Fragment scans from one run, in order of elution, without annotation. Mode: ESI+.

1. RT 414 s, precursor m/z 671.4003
82.8740 (145), 197.0759 (118), 201.0838 (103), 207.0577 (105), 240.1037 (110), 241.0634 (103), 257.1256 (98), 287.2728 (105), 308.1393 (105), 316.8912 (114), 346.7017 (118), 347.2169 (139), 359.1210 (101), 389.2605 (123), 412.2284 (134), 415.1514 (221), 444.7052 (125), 496.2992 (98), 497.3102 (127), 498.3183 (181), 511.4156 (118), 554.3177 (228), 564.1771 (110), 566.3236 (400), 567.3312 (130), 578.3281 (101), 625.3853 (130), 626.7941 (112), 650.6688 (103), 651.3771 (259), 652.3817 (103), 653.3790 (136), 668.3580 (110), 668.4937 (121), 669.3898 (845), 671.3963 (999)

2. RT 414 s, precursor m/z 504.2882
132.0970 (49), 147.0813 (44), 150.1225 (58), 152.9611 (44), 193.1209 (56), 221.0243 (43), 227.1804 (59), 235.2056 (60), 248.1953 (44), 255.0244 (48), 266.2125 (72), 270.9807 (49), 286.3227 (47), 300.9747 (49), 313.2151 (53), 327.0041 (45), 360.7062 (44), 364.3276 (56), 371.6859 (53), 394.2971 (47), 402.0623 (52), 405.8531 (64), 436.6572 (50), 439.1594 (49), 443.1710 (63), 443.6863 (48), 446.7003 (58), 458.8031 (53), 460.9321 (50), 466.3512 (49), 467.1593 (52), 471.2490 (53), 477.4062 (47), 483.2621 (74), 497.7851 (44), 504.2841 (999)

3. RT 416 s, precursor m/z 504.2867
92.0573 (41), 119.0874 (43), 133.0641 (29), 135.0844 (35), 145.0523 (36), 171.1024 (38), 175.0941 (39), 185.0676 (31), 236.1654 (40), 251.1826 (34), 261.1425 (36), 276.1147 (29), 289.1652 (30), 309.0924 (29), 317.1401 (34), 335.2557 (29), 340.3200 (30), 364.2604 (28), 377.7605 (36), 379.1575 (41), 384.7256 (30), 388.1869 (45), 403.1973 (34), 427.2476 (31), 433.2851 (31), 449.3252 (28), 467.3628 (31), 482.2101 (32), 486.7118 (54), 488.2184 (33), 492.8652 (34), 501.7673 (36), 502.2666 (28), 502.3870 (28), 502.4268 (31), 504.2853 (999)

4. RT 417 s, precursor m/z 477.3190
135.0036 (52), 139.0676 (55), 143.0728 (80), 147.0504 (55), 210.1157 (73), 215.0820 (48), 217.1205 (63), 226.9803 (62), 299.9860 (62), 310.2059 (65), 315.1452 (48), 328.1611 (76), 337.1528 (103), 348.1493 (76), 349.2006 (55), 358.0975 (76), 369.2671 (61), 377.1972 (59), 378.1978 (54), 382.4424 (76), 406.2246 (57), 411.3601 (63), 414.3030 (66), 424.2388 (48), 430.2221 (59), 444.1658 (51), 451.2422 (70), 474.3351 (106), 474.9541 (127), 475.2908 (40), 475.3366 (86), 477.3169 (999)

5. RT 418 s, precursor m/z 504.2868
109.1017 (19), 122.0716 (17), 124.0447 (21), 150.0937 (20), 177.1138 (19), 189.0458 (19), 214.0444 (24), 215.1781 (19), 243.0854 (17), 257.1455 (16), 259.0121 (19), 280.7124 (21), 293.2290 (18), 301.2103 (17), 352.1511 (17), 377.0455 (17), 379.1593 (21), 389.1361 (21), 406.8369 (17), 422.2125 (18), 429.3186 (18), 431.7335 (18), 432.7428 (18), 434.2838 (19), 439.2816 (17), 451.2335 (17), 452.2441 (19), 453.2812 (17), 466.1464 (18), 468.3009 (18), 485.3308 (17), 489.2961 (18), 493.2692 (18), 501.3169 (21), 502.2621 (21), 504.2837 (999)

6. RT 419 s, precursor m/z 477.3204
145.0523 (48), 150.0962 (49), 155.0682 (61), 156.0826 (41), 183.0541 (46), 199.0947 (77), 214.0764 (55), 240.1537 (55), 277.1240 (46), 281.2327 (48), 294.1223 (47), 300.8893 (74), 337.1581 (43), 354.1514 (46), 356.1573 (43), 377.1923 (82), 378.2092 (44), 398.2390 (47), 403.2573 (43), 403.7248 (43), 407.1098 (45), 414.3068 (44), 415.1333 (53), 420.3097 (43), 426.2324 (59), 429.8010 (46), 430.2225 (45), 430.9278 (57), 431.2211 (49), 442.2598 (43), 457.2589 (57), 459.2563 (46), 462.2029 (44), 474.9500 (81), 475.3031 (92), 477.3177 (999)

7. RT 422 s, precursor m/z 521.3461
155.0762 (57), 159.0169 (71), 159.0822 (60), 171.0619 (105), 171.1025 (49), 177.0054 (51), 203.1096 (58), 205.0480 (57), 207.0328 (46), 233.1090 (48), 247.1005 (49), 268.2116 (48), 285.2442 (57), 289.1350 (57), 329.1820 (60), 351.2038 (68), 359.3260 (52), 380.3211 (50), 387.9443 (61), 388.8814 (53), 399.1848 (52), 407.1102 (46), 407.1865 (51), 438.2527 (49), 438.7484 (55), 439.2195 (62), 443.1685 (52), 447.7161 (54), 452.1810 (58), 453.8494 (54), 482.1450 (49), 489.3889 (54), 495.1627 (49), 503.2886 (57), 519.3118 (48), 521.3440 (999)

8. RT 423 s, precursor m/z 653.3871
107.0852 (49), 127.0409 (53), 163.0693 (46), 177.1142 (57), 251.1926 (41), 277.1775 (50), 285.2400 (144), 297.0954 (41), 314.2738 (41), 320.9538 (58), 323.0780 (55), 325.1698 (42), 341.1836 (41), 347.1740 (42), 349.1044 (44), 399.1653 (43), 419.1243 (53), 425.1807 (95), 446.8665 (40), 469.2747 (95), 470.2856 (101), 475.3285 (40), 488.2589 (58), 493.0978 (45), 497.3570 (42), 498.3070 (41), 520.1748 (56), 544.7388 (41), 554.3201 (48), 558.3775 (43), 568.3033 (46), 578.2330 (41), 581.2244 (50), 591.2611 (42), 637.7630 (70), 653.3879 (999)

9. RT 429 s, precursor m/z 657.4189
133.1053 (49), 151.0750 (44), 205.1160 (52), 211.2011 (46), 214.0558 (42), 227.2065 (41), 283.1574 (43), 285.1563 (51), 285.2438 (42), 323.9574 (48), 371.1575 (41), 398.2227 (42), 401.1823 (92), 442.8369 (45), 448.2921 (43), 478.2029 (58), 492.7032 (46), 492.7651 (45), 494.3120 (46), 497.3016 (118), 498.3050 (61), 498.3221 (47), 508.2451 (48), 517.2235 (65), 556.2952 (49), 562.2281 (52), 566.7897 (42), 578.1283 (42), 604.3710 (50), 632.2764 (42), 653.7776 (43), 654.2775 (46), 654.3170 (50), 655.2752 (49), 655.3689 (99), 657.4181 (999)

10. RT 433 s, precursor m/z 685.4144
144.8464 (56), 170.1176 (53), 171.1025 (53), 187.1055 (57), 187.1144 (47), 201.0873 (67), 269.1792 (110), 273.1245 (70), 285.2508 (49), 298.1762 (56), 313.2712 (88), 354.3013 (52), 376.2194 (74), 424.8796 (51), 429.1722 (136), 431.2750 (61), 435.3109 (49), 441.2397 (48), 463.9071 (47), 469.2733 (49), 471.2939 (48), 475.1371 (53), 492.8852 (65), 497.3091 (166), 498.3081 (64), 499.3240 (53), 500.3069 (53), 507.3668 (229), 523.3605 (136), 525.0453 (54), 592.4871 (49), 640.8408 (52), 642.9982 (49), 666.4606 (51), 683.4316 (189), 685.4120 (999)

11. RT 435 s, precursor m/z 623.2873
150.1377 (37), 170.0579 (38), 227.1423 (42), 255.1651 (37), 283.1714 (42), 285.2401 (41), 311.3037 (42), 331.1920 (45), 351.2112 (39), 401.2345 (37), 407.2386 (52), 435.2133 (42), 439.6907 (42), 459.2098 (41), 459.3078 (38), 461.2628 (39), 479.7452 (37), 485.2384 (43), 501.6562 (41), 502.2223 (38), 505.2468 (64), 516.2928 (39), 517.2599 (38), 518.2657 (55), 533.2427 (66), 545.2416 (45), 561.2485 (385), 562.2564 (237), 563.2587 (137), 564.2623 (71), 573.2498 (40), 605.2871 (50), 612.7106 (42), 620.3953 (56), 621.3917 (49), 623.2843 (999)

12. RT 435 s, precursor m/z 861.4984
131.0910 (103), 153.0945 (124), 178.1322 (101), 187.1495 (105), 234.1581 (107), 243.0949 (109), 244.0761 (101), 313.2740 (182), 399.1530 (99), 423.1929 (148), 455.2704 (101), 484.2354 (101), 507.4076 (109), 514.2605 (99), 524.2843 (103), 534.2766 (103), 551.2977 (118), 565.2643 (115), 567.2739 (146), 583.2928 (115), 619.4472 (132), 621.4458 (109), 623.3427 (113), 647.3714 (130), 648.3318 (109), 648.3719 (126), 675.3707 (136), 717.4088 (126), 717.4577 (107), 718.4332 (120), 733.4125 (115), 793.5499 (101), 795.4828 (103), 817.4654 (126), 859.4579 (107), 861.4943 (999)

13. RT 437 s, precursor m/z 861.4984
127.0385 (60), 185.0396 (57), 243.0848 (79), 301.0936 (55), 313.2716 (123), 343.1373 (43), 347.1568 (41), 371.1730 (54), 423.1978 (57), 455.1853 (49), 505.3436 (58), 534.2719 (43), 537.2646 (41), 551.2829 (70), 553.2592 (56), 566.2554 (45), 581.3674 (42), 619.3109 (39), 619.4580 (55), 620.4509 (43), 662.3978 (59), 663.3958 (54), 665.3574 (54), 687.3707 (44), 688.3567 (51), 705.3838 (43), 706.3824 (49), 711.3740 (41), 728.4156 (41), 745.4188 (54), 795.4675 (62), 815.4554 (80), 816.4495 (45), 816.5154 (58), 859.5272 (87), 861.4990 (999)

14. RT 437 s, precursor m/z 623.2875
106.9780 (84), 145.1003 (92), 170.0449 (83), 175.0784 (68), 183.0918 (71), 238.2123 (76), 285.2431 (116), 308.1943 (81), 313.2654 (103), 338.0630 (89), 350.2349 (75), 445.3027 (70), 464.3314 (81), 465.2021 (81), 474.2006 (75), 488.2340 (84), 489.2668 (73), 491.2213 (71), 491.6712 (89), 492.2581 (81), 505.2005 (75), 517.2504 (94), 532.2337 (81), 533.2621 (141), 534.2702 (106), 546.2586 (176), 547.2648 (81), 561.2491 (869), 562.2524 (288), 563.2564 (187), 564.2653 (102), 566.2744 (141), 573.2556 (135), 574.2478 (71), 620.4103 (154), 623.2852 (999)

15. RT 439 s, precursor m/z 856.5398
121.0978 (311), 139.1170 (344), 177.0003 (318), 192.1471 (337), 201.0368 (390), 204.1489 (311), 205.1223 (311), 285.2512 (324), 309.2014 (337), 349.2327 (635), 381.2571 (331), 481.2285 (463), 483.2339 (357), 491.3631 (357), 493.2492 (337), 497.3005 (377), 554.2701 (344), 567.4055 (410), 577.2638 (503), 580.1457 (430), 585.2797 (390), 588.2339 (344), 593.3007 (814), 605.3187 (311), 619.3232 (357), 623.4395 (357), 642.4392 (318), 647.3325 (410), 665.3523 (331), 677.3857 (384), 710.4255 (509), 716.8032 (331), 758.4213 (384), 797.4507 (318), 812.4767 (318), 815.4477 (999)

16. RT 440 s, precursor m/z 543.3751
155.0901 (63), 157.1024 (70), 176.1093 (63), 204.1007 (61), 231.1055 (70), 234.1082 (67), 275.1374 (60), 282.2248 (114), 291.1379 (60), 312.2840 (59), 313.2715 (124), 317.1405 (63), 319.1348 (64), 322.1416 (64), 344.0485 (73), 345.3080 (64), 377.2159 (66), 387.2739 (68), 393.2013 (66), 413.2712 (71), 414.1696 (96), 415.7299 (59), 416.2808 (60), 417.2647 (59), 432.6647 (66), 436.2975 (80), 454.7613 (61), 479.3412 (73), 480.4778 (64), 497.1703 (68), 508.2911 (59), 511.3457 (164), 512.3582 (108), 513.3666 (147), 518.1934 (70), 543.3746 (999)

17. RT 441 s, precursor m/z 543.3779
111.1227 (15), 148.9310 (15), 152.0670 (33), 176.0679 (14), 176.1034 (16), 190.1173 (12), 204.0980 (30), 219.1126 (13), 231.1132 (22), 234.1104 (51), 275.0778 (13), 290.8560 (14), 298.1762 (15), 306.1528 (22), 361.2050 (14), 370.1929 (14), 384.2519 (24), 386.2706 (13), 408.2388 (13), 416.2728 (18), 451.5169 (14), 464.3658 (12), 479.3211 (21), 481.3367 (48), 482.3536 (33), 483.3457 (18), 498.9950 (16), 507.5196 (14), 510.5540 (14), 511.3475 (113), 512.3553 (46), 513.3653 (48), 514.3807 (19), 515.1902 (17), 518.1931 (15), 543.3757 (999)

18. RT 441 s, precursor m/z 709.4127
133.0550 (123), 133.1009 (101), 161.1136 (101), 243.0794 (105), 246.1943 (115), 247.1285 (99), 275.1967 (88), 300.9171 (86), 328.1864 (82), 335.2522 (95), 367.2665 (88), 398.2908 (86), 404.2169 (86), 469.2763 (280), 470.2738 (88), 471.2869 (97), 482.1956 (88), 495.2776 (86), 503.2483 (90), 546.4437 (90), 565.2523 (88), 572.7935 (88), 577.3163 (97), 595.3671 (84), 606.0606 (88), 614.3811 (88), 636.1956 (92), 641.4202 (97), 643.8360 (99), 656.3859 (92), 667.7812 (103), 673.6138 (107), 706.4713 (127), 707.3640 (88), 707.5157 (113), 709.4111 (999)

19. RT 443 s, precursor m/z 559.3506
111.1163 (37), 177.0476 (42), 227.1301 (39), 255.1077 (41), 264.0699 (60), 282.2478 (71), 296.2484 (43), 299.1524 (46), 313.2783 (60), 314.2726 (64), 332.1229 (45), 341.2822 (38), 354.3386 (37), 373.7073 (48), 378.7046 (43), 382.3373 (37), 399.2242 (38), 455.1087 (38), 472.1794 (41), 504.2973 (41), 507.4121 (44), 508.3398 (45), 518.1928 (53), 534.2021 (36), 537.3197 (45), 539.3851 (54), 539.4401 (100), 540.4334 (49), 541.3024 (37), 542.4741 (45), 549.8483 (40), 555.8453 (36), 556.4629 (56), 557.1689 (35), 557.4662 (70), 559.3503 (999)

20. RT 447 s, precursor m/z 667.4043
163.1149 (82), 181.1241 (73), 201.0960 (66), 243.9489 (76), 252.1172 (87), 259.1277 (75), 273.1511 (78), 285.2427 (69), 306.8862 (66), 308.2365 (75), 309.1419 (78), 311.2653 (73), 311.2899 (69), 313.2652 (66), 317.1229 (78), 355.9213 (69), 369.3057 (67), 373.0198 (87), 383.1395 (76), 439.1941 (142), 469.2822 (124), 489.4068 (71), 501.3670 (76), 518.0532 (96), 522.7734 (85), 539.5411 (78), 559.5674 (69), 609.0870 (71), 624.8559 (92), 652.3658 (69), 652.4675 (83), 663.4449 (69), 664.4391 (167), 664.9213 (71), 665.4304 (101), 667.4048 (999)

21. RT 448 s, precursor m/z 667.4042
109.0271 (64), 201.1186 (69), 217.1999 (67), 226.9502 (62), 230.0090 (77), 285.2440 (99), 286.2433 (72), 288.9255 (64), 291.1143 (64), 301.2178 (68), 311.2619 (71), 314.2738 (68), 323.1960 (71), 325.7549 (62), 381.1833 (77), 382.2678 (74), 385.1791 (71), 391.2984 (67), 405.3261 (93), 414.2306 (75), 428.7630 (64), 469.2789 (324), 478.2391 (72), 506.3958 (83), 523.2057 (80), 603.1635 (81), 606.3063 (72), 617.8288 (68), 620.2742 (83), 630.2238 (72), 635.3436 (92), 652.7574 (68), 664.4460 (83), 665.3986 (83), 665.4493 (93), 667.4045 (999)

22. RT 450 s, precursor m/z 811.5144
169.1228 (59), 185.0425 (59), 211.2119 (71), 217.1149 (63), 285.2456 (84), 286.1073 (113), 287.1073 (59), 293.2365 (67), 302.0921 (59), 355.1000 (68), 365.2381 (93), 373.1141 (140), 383.2411 (63), 391.2961 (62), 392.2988 (59), 442.2356 (67), 467.3724 (62), 469.2726 (160), 471.3292 (63), 475.3374 (61), 497.1842 (72), 528.3062 (62), 635.4527 (97), 636.4431 (72), 641.3780 (81), 644.3763 (76), 733.2871 (61), 739.4093 (71), 742.4691 (67), 765.4435 (63), 766.4421 (149), 777.4736 (59), 777.6862 (73), 809.4724 (63), 809.4944 (222), 811.5172 (999)

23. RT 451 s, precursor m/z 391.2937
145.0166 (26), 149.0290 (27), 174.1165 (30), 196.1305 (31), 239.0425 (36), 239.2517 (27), 258.0912 (23), 270.9035 (35), 279.1618 (29), 291.1517 (21), 293.2262 (35), 298.1147 (30), 299.0670 (30), 299.1496 (26), 304.9516 (20), 318.2187 (28), 325.1627 (25), 343.2152 (26), 345.2232 (26), 346.2998 (20), 346.6998 (21), 347.3001 (21), 347.6821 (23), 349.1750 (23), 350.1833 (30), 352.2115 (24), 353.2241 (27), 359.2774 (22), 375.2065 (22), 382.2134 (22), 383.7280 (23), 388.1642 (23), 389.0976 (20), 389.1750 (19), 389.2517 (33), 391.2927 (999)

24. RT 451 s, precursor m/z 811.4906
127.0422 (72), 156.0481 (62), 173.0182 (80), 173.0365 (69), 181.0506 (68), 185.0409 (67), 226.9477 (69), 252.1363 (64), 272.9934 (65), 276.2012 (72), 301.1029 (128), 341.0587 (72), 351.2153 (77), 373.1103 (100), 385.1787 (107), 385.3080 (72), 389.1682 (65), 391.2923 (80), 419.2794 (75), 461.3060 (64), 469.2740 (229), 470.2800 (87), 479.2299 (75), 491.2220 (77), 541.2885 (122), 555.3119 (73), 560.2785 (119), 641.3921 (147), 696.3899 (90), 765.4340 (94), 766.4541 (114), 777.4773 (113), 778.4748 (137), 793.4728 (84), 809.4927 (176), 811.4980 (999)

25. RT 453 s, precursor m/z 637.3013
154.0909 (33), 175.1156 (29), 175.1419 (31), 226.9528 (30), 275.2433 (31), 311.2586 (34), 324.2379 (29), 355.3251 (30), 414.2309 (29), 434.2392 (38), 436.1858 (30), 461.2251 (29), 463.3682 (31), 463.9551 (33), 474.2336 (31), 487.3408 (31), 487.7889 (33), 488.2315 (40), 518.2670 (35), 533.2532 (44), 535.2682 (52), 539.3707 (30), 544.2517 (29), 545.2471 (31), 546.2669 (85), 547.2676 (58), 561.2482 (304), 561.9377 (31), 562.2492 (106), 563.2623 (150), 564.2697 (47), 573.2399 (31), 621.4570 (31), 634.4489 (37), 634.4880 (33), 637.3019 (999)

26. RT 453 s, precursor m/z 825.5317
265.9621 (51), 277.2074 (52), 285.2682 (51), 291.0941 (56), 294.1435 (53), 306.2421 (60), 313.2802 (51), 335.2455 (51), 337.2704 (59), 341.2708 (52), 349.2050 (60), 351.2183 (96), 352.2229 (54), 371.2240 (53), 459.2958 (52), 465.3661 (50), 497.3073 (204), 498.3078 (63), 500.3034 (58), 506.3690 (59), 519.2136 (58), 521.3828 (54), 535.2708 (54), 539.1720 (52), 567.1342 (53), 569.2900 (69), 570.2903 (78), 583.2218 (61), 598.4111 (52), 606.5076 (56), 607.1398 (54), 642.4515 (61), 710.9244 (67), 743.8795 (58), 823.5150 (162), 825.5325 (999)

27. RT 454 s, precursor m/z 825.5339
147.0313 (13), 153.0159 (12), 155.0877 (11), 192.9394 (13), 269.1804 (11), 313.2742 (47), 314.2787 (22), 351.2152 (34), 351.2509 (20), 352.2164 (12), 357.1507 (16), 399.2960 (25), 400.3040 (15), 453.2735 (12), 471.2391 (13), 475.3180 (14), 497.3107 (103), 498.3137 (43), 508.4135 (12), 568.2772 (12), 569.2928 (41), 570.2960 (22), 576.8390 (13), 607.3030 (14), 643.4761 (14), 664.4854 (13), 669.3593 (14), 676.8353 (11), 734.8230 (11), 748.4820 (12), 821.4922 (41), 821.5926 (16), 822.5033 (39), 823.3930 (21), 823.5129 (112), 825.5336 (999)

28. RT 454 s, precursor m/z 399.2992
108.0943 (30), 135.1008 (26), 152.9938 (33), 162.0748 (30), 180.0653 (27), 207.8066 (25), 214.1874 (36), 247.0475 (27), 255.1940 (30), 274.1846 (25), 303.1857 (27), 311.2976 (31), 326.1463 (27), 329.1310 (33), 330.1323 (29), 338.2573 (30), 338.7075 (36), 348.1496 (25), 363.2251 (25), 363.3043 (27), 366.3333 (30), 367.1678 (25), 388.2228 (27), 396.3720 (106), 397.2239 (27), 397.2913 (31), 397.3702 (55), 399.2977 (999)

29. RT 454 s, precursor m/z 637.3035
255.1590 (55), 263.1691 (52), 304.1807 (66), 313.2711 (51), 340.2031 (51), 341.1725 (50), 364.2382 (60), 399.2965 (80), 448.2343 (51), 462.2567 (54), 463.2437 (52), 486.2474 (50), 503.7577 (64), 517.2716 (109), 520.2589 (52), 531.2431 (82), 533.2767 (54), 534.2557 (63), 535.2589 (67), 541.1738 (72), 544.2377 (69), 546.2757 (88), 547.2804 (69), 548.2706 (101), 551.3151 (54), 561.2488 (602), 562.2496 (292), 563.2634 (273), 564.2683 (122), 565.2661 (82), 573.2497 (57), 592.6475 (56), 619.5806 (55), 635.3802 (117), 635.4789 (60), 637.3019 (999)

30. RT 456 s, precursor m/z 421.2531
150.1353 (55), 186.0258 (65), 211.0665 (126), 229.0606 (37), 229.0823 (39), 239.0976 (50), 262.0824 (51), 276.0059 (39), 276.2010 (43), 293.0576 (52), 293.1296 (171), 295.1889 (56), 309.2397 (43), 313.1706 (46), 315.1736 (37), 316.2234 (38), 331.1612 (61), 331.2216 (44), 332.1610 (43), 335.6568 (41), 339.1469 (39), 340.2249 (37), 349.1683 (48), 357.2173 (39), 365.0396 (38), 367.1798 (187), 368.1783 (61), 385.1869 (99), 386.1967 (61), 387.2158 (42), 390.1694 (39), 401.2267 (46), 414.7366 (39), 419.2365 (45), 419.3123 (39), 421.2532 (999)

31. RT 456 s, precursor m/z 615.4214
105.0667 (70), 129.9818 (87), 166.0404 (80), 197.9764 (63), 214.9829 (88), 229.1979 (73), 239.1192 (68), 265.0702 (76), 340.7462 (60), 360.2393 (60), 367.1713 (60), 390.2383 (107), 391.2587 (67), 417.2565 (60), 432.2516 (135), 449.8994 (65), 460.2849 (65), 460.3447 (79), 472.3140 (73), 525.3555 (65), 528.9093 (62), 530.3608 (62), 532.1583 (71), 542.3676 (498), 543.3701 (164), 543.7498 (60), 543.8148 (70), 544.3557 (102), 545.3769 (90), 573.1461 (65), 574.4138 (80), 595.3868 (73), 601.4363 (63), 612.4646 (62), 613.3395 (76), 615.4189 (999)

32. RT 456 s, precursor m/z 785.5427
95.0884 (119), 122.1157 (106), 139.1122 (141), 147.1167 (117), 155.1049 (108), 224.1151 (113), 233.1512 (108), 257.2545 (122), 275.2024 (429), 276.1989 (115), 276.2473 (146), 285.2416 (365), 313.2738 (999), 314.2762 (506), 323.1851 (128), 323.2101 (128), 343.2333 (157), 349.2397 (115), 354.2416 (119), 367.2478 (544), 368.2452 (270), 369.2513 (126), 399.3100 (106), 501.2287 (106), 571.3899 (122), 587.4659 (548), 588.4733 (144), 605.4778 (605), 605.5437 (113), 606.4770 (413), 614.3962 (130), 624.4777 (106), 653.2348 (124), 683.4816 (126), 735.2487 (115), 782.5137 (115)

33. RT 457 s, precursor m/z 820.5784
126.0538 (251), 132.9495 (251), 155.1124 (251), 163.1149 (295), 183.1216 (246), 187.1550 (251), 207.1445 (236), 229.1509 (251), 229.2206 (256), 239.2330 (285), 241.1014 (246), 269.1770 (399), 276.2076 (285), 285.2375 (271), 313.2718 (955), 335.2560 (236), 349.1938 (246), 349.2342 (315), 351.2597 (241), 367.2590 (251), 421.2487 (241), 424.9195 (246), 456.2006 (236), 467.3746 (482), 476.3263 (350), 485.3831 (359), 497.3094 (999), 507.3975 (350), 519.2038 (246), 569.2971 (320), 572.9318 (246), 587.4680 (620), 606.4969 (369), 637.4711 (305), 692.3589 (305), 812.5044 (359)

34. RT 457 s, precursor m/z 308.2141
95.0839 (52), 109.0975 (31), 143.0298 (31), 144.0835 (30), 149.0256 (48), 166.0337 (52), 172.0979 (33), 178.0709 (40), 182.0662 (35), 226.9592 (48), 234.8372 (43), 238.1047 (41), 262.1256 (36), 287.2130 (40), 299.2040 (35), 303.1851 (33), 306.1501 (31), 306.2005 (36), 306.2517 (33), 308.2133 (999)

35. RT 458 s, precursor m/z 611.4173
95.0844 (105), 152.1530 (87), 154.0313 (89), 189.1634 (98), 199.1536 (98), 200.1291 (107), 211.2100 (100), 220.1208 (87), 269.1734 (131), 285.2393 (160), 294.9519 (111), 302.2228 (120), 318.1400 (111), 322.9987 (87), 349.9070 (113), 362.9249 (102), 372.2364 (178), 378.2480 (147), 379.8785 (96), 390.2433 (194), 395.7455 (91), 414.2379 (149), 416.2609 (107), 432.2541 (176), 433.2602 (91), 445.1219 (96), 455.3208 (116), 501.3706 (111), 542.3628 (999), 543.3687 (151), 551.3734 (93), 574.4035 (91), 591.4362 (96), 596.4504 (98), 609.2603 (145), 609.3692 (93)

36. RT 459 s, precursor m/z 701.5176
123.1181 (58), 160.1202 (71), 185.0489 (70), 189.1143 (67), 205.0053 (53), 229.1376 (47), 240.2464 (60), 254.1492 (65), 270.1996 (57), 304.1319 (58), 314.2065 (50), 314.2700 (61), 322.1343 (45), 336.2658 (56), 383.3068 (48), 394.2987 (48), 404.0291 (53), 409.1801 (46), 421.2561 (63), 422.2620 (55), 430.9129 (66), 448.2761 (46), 457.2891 (56), 479.3924 (52), 501.2598 (52), 504.3738 (47), 519.3995 (114), 549.2985 (52), 562.2623 (52), 601.7681 (47), 629.2396 (52), 667.4371 (52), 667.8689 (55), 686.7466 (71), 698.4025 (63), 701.5160 (999)

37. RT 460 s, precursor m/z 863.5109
185.0408 (112), 208.1422 (82), 281.1696 (269), 307.2278 (84), 313.2740 (133), 349.1190 (88), 349.1636 (93), 467.3841 (79), 478.2301 (82), 484.2180 (78), 519.4040 (133), 520.4111 (141), 527.2870 (82), 537.4132 (247), 538.4233 (105), 549.2634 (99), 585.3274 (112), 609.3273 (85), 641.4557 (78), 649.4216 (109), 681.4858 (79), 691.4105 (78), 705.3807 (82), 751.4051 (78), 768.5964 (78), 818.4787 (81), 823.4523 (79), 827.4892 (126), 828.4963 (102), 845.4830 (99), 859.4797 (88), 860.4827 (111), 860.5402 (169), 861.3961 (87), 861.5020 (166), 863.5085 (999)

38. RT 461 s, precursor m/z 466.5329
109.0997 (76), 148.0825 (82), 164.1074 (95), 166.9563 (80), 193.2157 (100), 200.0703 (102), 208.9265 (80), 226.9535 (106), 232.1289 (85), 239.2392 (82), 249.2349 (124), 260.9242 (80), 261.0721 (102), 275.0977 (87), 299.8965 (93), 310.1010 (119), 316.1810 (111), 320.0951 (115), 328.9439 (80), 340.9409 (78), 355.2234 (102), 357.6536 (89), 359.2658 (80), 398.1560 (119), 399.3042 (80), 419.1732 (89), 425.7237 (87), 427.2439 (91), 431.2711 (117), 434.2802 (89), 435.2881 (145), 436.2762 (87), 463.2841 (208), 463.3633 (85), 464.2974 (104), 466.5311 (999)

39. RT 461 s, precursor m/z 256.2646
116.1102 (74), 116.9779 (56), 189.1581 (62), 195.1453 (52), 205.0965 (70), 256.2624 (999)

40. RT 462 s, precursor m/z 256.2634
109.0997 (49), 113.9592 (36), 131.0841 (45), 171.1753 (36), 179.0999 (37), 189.1552 (38), 193.1962 (34), 213.1518 (36), 221.2292 (44), 240.0706 (38), 250.0205 (49), 256.2630 (999)

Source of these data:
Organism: Cyanobacteria
MS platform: maXis
Preparation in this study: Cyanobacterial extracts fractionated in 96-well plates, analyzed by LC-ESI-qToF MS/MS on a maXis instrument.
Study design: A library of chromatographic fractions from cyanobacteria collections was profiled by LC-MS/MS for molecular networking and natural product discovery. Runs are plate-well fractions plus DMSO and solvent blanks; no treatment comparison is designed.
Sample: method: LC-ESI-qToF MS/MS, maXis
Data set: Cyanobacteria
Repository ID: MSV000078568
